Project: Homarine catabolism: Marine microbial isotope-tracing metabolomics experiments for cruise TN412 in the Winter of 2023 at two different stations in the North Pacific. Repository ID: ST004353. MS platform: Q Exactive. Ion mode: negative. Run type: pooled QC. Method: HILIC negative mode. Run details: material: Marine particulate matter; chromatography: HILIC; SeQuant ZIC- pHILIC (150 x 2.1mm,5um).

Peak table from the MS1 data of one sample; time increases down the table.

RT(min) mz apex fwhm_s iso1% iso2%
2.31 159.102 6.4e4 12 - -
2.31 187.098 4.4e4 19 - -
2.31 140.071 4.4e4 5 - -
2.31 123.019 3.7e4 6 - -
2.31 211.277 3.7e4 24 - -
2.34 209.045 1.9e5 6 - -
2.35 265.129 1.6e5 6 - -
2.35 134.046 4.1e4 10 - -
2.37 347.886 2.2e5 30 - -
2.37 453.850 4.1e4 7 - -
2.39 74.993 4.6e4 10 - -
2.40 121.028 2.7e5 4 - -
2.42 211.912 6.0e4 15 - -
2.42 212.239 3.9e4 6 - -
2.43 61.017 3.9e5 6 - -
2.43 206.046 1.0e5 195 - -
2.45 559.815 5.5e4 14 - -
2.46 92.024 4.1e5 4 - -
2.46 107.043 2.2e5 22 - -
2.46 122.035 1.9e5 5 - -
2.46 108.019 1.2e5 5 - -
2.46 164.082 4.6e4 7 - -
2.46 119.024 4.5e4 8 - -
2.49 300.979 3.7e4 11 - -
2.51 107.036 3.5e5 6 - -
2.54 162.902 6.7e4 6 - -
2.55 76.969 1.6e5 85 - -
2.55 122.071 3.7e4 7 - -
2.57 94.029 1.0e5 10 - -
2.57 212.235 5.6e4 15 - -
2.57 185.082 4.8e4 18 - -
2.57 632.794 3.9e4 6 - -
2.60 72.008 4.3e4 18 - -
2.63 665.780 4.6e4 28 - -
2.65 140.046 3.8e4 8 - -
2.66 92.024 4.1e5 9 - -
2.66 76.987 9.0e4 10 - -
2.66 184.062 5.7e4 18 - -
2.66 114.935 5.6e4 21 - -
2.66 94.040 5.4e4 13 - -
2.66 148.112 4.6e4 42 - -
2.66 104.024 4.6e4 13 - -
2.66 123.066 4.6e4 14 - -
2.66 216.089 4.2e4 6 - -
2.68 113.023 7.4e4 21 - -
2.68 718.762 6.1e4 10 - -
2.68 61.027 5.5e4 9 - -
2.68 151.039 4.6e4 13 - -
2.68 110.043 4.2e4 17 - -
2.68 119.024 4.0e4 6 - -
2.69 108.019 9.3e4 16 - -
2.69 160.051 5.0e4 18 - -
2.69 84.044 4.3e4 6 - -
2.69 160.062 4.1e4 13 - -
2.69 158.046 4.0e4 8 - -
2.69 283.630 3.8e4 42 - -
2.71 61.043 4.0e4 5 - -
2.72 120.056 3.0e5 21 - -
2.72 136.051 1.8e5 12 - -
2.72 161.082 7.4e4 19 - -
2.72 119.060 6.2e4 18 - -
2.72 174.078 4.2e4 11 - -
2.72 151.062 3.8e4 11 - -
2.75 61.001 3.8e5 78 - -
2.75 225.089 5.1e4 15 - -
2.75 156.996 4.5e4 18 - -
2.75 74.993 3.8e4 4 - -
2.77 147.067 1.4e5 15 - -
2.77 212.132 5.3e4 123 - -
2.77 154.998 4.7e4 11 - -
2.81 89.023 5.9e4 17 - -
2.83 114.935 6.6e4 12 - -
2.85 109.010 4.1e4 14 - -
2.88 114.935 8.1e4 10 - -
2.89 718.762 5.1e4 41 - -
2.91 116.927 3.7e5 41 - -
2.91 101.980 4.6e4 33 - -
2.91 152.985 4.1e4 8 - -
2.91 227.202 3.9e4 16 - -
2.91 206.950 3.8e4 39 - -
2.92 146.965 1.4e5 57 - -
2.92 61.004 5.1e4 14 - -
2.92 61.043 3.7e4 14 - -
2.94 95.975 4.9e4 47 - -
2.94 311.169 4.2e4 29 - -
2.97 146.071 9.4e4 5 - -
2.97 198.078 5.5e4 14 - -
2.97 200.094 4.9e4 14 - -
2.97 160.051 4.4e4 7 - -
2.98 187.062 4.9e4 13 - -
2.98 116.933 4.2e4 28 - -
2.98 160.062 4.2e4 6 - -
2.98 110.043 4.1e4 13 - -
3.00 178.026 6.1e4 33 - -
3.03 76.987 6.2e4 11 - -
3.03 124.990 6.2e4 16 - -
3.03 174.078 4.7e4 12 - -
3.03 133.040 4.3e4 9 - -
3.03 84.019 4.2e4 16 - -
3.09 87.008 4.3e4 37 - -
3.11 61.004 5.2e4 17 - -
3.12 125.035 1.5e5 27 - -
3.15 61.017 2.7e5 10 - -
3.18 209.045 5.1e4 20 - -
3.21 127.003 5.8e4 16 - -
3.21 300.979 5.2e4 14 - -
3.23 96.008 4.7e4 20 - -
3.25 68.013 2.7e5 11 - -
3.25 82.029 2.3e5 10 - -
3.25 136.051 2.2e5 6 - -
3.25 110.035 2.2e5 8 - -
3.25 111.055 1.9e5 9 - -
3.25 138.066 1.3e5 12 - -
3.25 96.056 1.3e5 10 - -
3.25 108.019 1.0e5 12 - -
3.25 112.998 6.8e4 10 - -
3.25 161.046 5.3e4 15 - -
3.25 94.040 5.2e4 15 - -
3.25 98.035 4.8e4 27 - -
3.26 121.051 3.9e5 8 - -
3.26 120.056 3.7e5 11 - -
3.26 145.051 3.2e5 10 - -
3.26 130.040 2.5e5 11 - -
3.26 133.051 2.5e5 8 - -
3.26 131.035 2.4e5 11 - -
3.26 148.051 2.3e5 9 - -
3.26 118.040 2.3e5 10 - -
3.26 163.062 2.3e5 11 - -
3.26 134.035 2.2e5 8 - -
3.26 147.067 2.1e5 8 - -
3.26 159.067 1.8e5 8 - -
3.26 150.066 1.7e5 10 - -
3.26 90.009 1.7e5 10 - -
3.26 122.035 1.5e5 11 - -
3.26 162.066 1.4e5 13 - -
3.26 95.024 1.4e5 13 - -
3.26 186.078 1.3e5 11 - -
3.26 121.040 1.2e5 11 - -
3.26 177.078 1.2e5 7 - -
3.26 107.024 1.2e5 13 - -
3.26 172.062 1.1e5 12 - -
3.26 135.067 1.1e5 6 - -
3.26 93.008 1.0e5 9 - -
3.26 97.040 9.3e4 15 - -
3.26 187.062 8.5e4 11 - -
3.26 119.060 8.5e4 16 - -
3.26 198.078 8.0e4 11 - -
3.26 79.029 6.8e4 7 - -
3.26 133.040 6.7e4 13 - -
3.26 184.062 6.5e4 6 - -
3.26 76.987 6.2e4 20 - -
3.26 185.083 5.8e4 9 - -
3.26 160.062 5.8e4 17 - -
3.26 123.067 5.6e4 16 - -
3.26 216.089 5.2e4 12 - -
3.26 173.046 5.1e4 16 - -
3.26 165.077 5.1e4 22 - -
3.26 158.046 4.6e4 8 - -
3.26 142.040 4.6e4 7 - -
3.26 104.024 4.5e4 36 - -
3.26 148.062 4.3e4 5 - -
3.26 191.093 4.2e4 15 - -
3.26 140.046 4.0e4 11 - -
3.26 201.077 3.8e4 10 - -
3.29 212.876 4.8e4 50 - -
3.29 151.062 4.1e4 13 - -
3.31 210.059 1.3e5 22 - -
3.31 175.062 1.2e5 12 - -
3.31 146.071 1.0e5 12 - -
3.31 199.170 5.6e4 99 - -
3.31 113.035 5.1e4 33 - -
3.31 160.051 4.4e4 17 - -
3.31 96.969 3.9e4 8 - -
3.31 183.067 3.8e4 4 - -
3.32 136.051 2.2e5 9 - -
3.32 171.067 2.1e5 7 - -
3.32 157.051 2.1e5 8 - -
3.32 65.997 1.7e5 13 - -
3.32 124.051 1.7e5 11 - -
3.32 144.056 8.5e4 14 - -
3.32 61.036 7.4e4 29 - -
3.32 161.082 7.1e4 12 - -
3.32 146.035 6.6e4 7 - -
3.32 84.044 6.6e4 24 - -
3.32 200.094 6.4e4 15 - -
3.32 190.073 6.1e4 19 - -
3.32 135.055 5.5e4 36 - -
3.34 249.977 3.9e5 343 - -
3.34 182.012 9.1e4 32 - -
3.34 61.027 8.7e4 41 - -
3.34 272.019 5.2e4 29 - -
3.34 129.055 5.1e4 29 - -
3.34 174.078 4.8e4 12 - -
3.34 202.073 3.9e4 17 - -
3.35 61.017 3.6e5 6 - -
3.35 337.906 7.0e4 86 - -
3.35 212.235 5.4e4 43 - -
3.35 238.128 5.0e4 43 - -
3.37 211.912 8.0e4 8 - -
3.40 311.169 5.9e4 29 - -
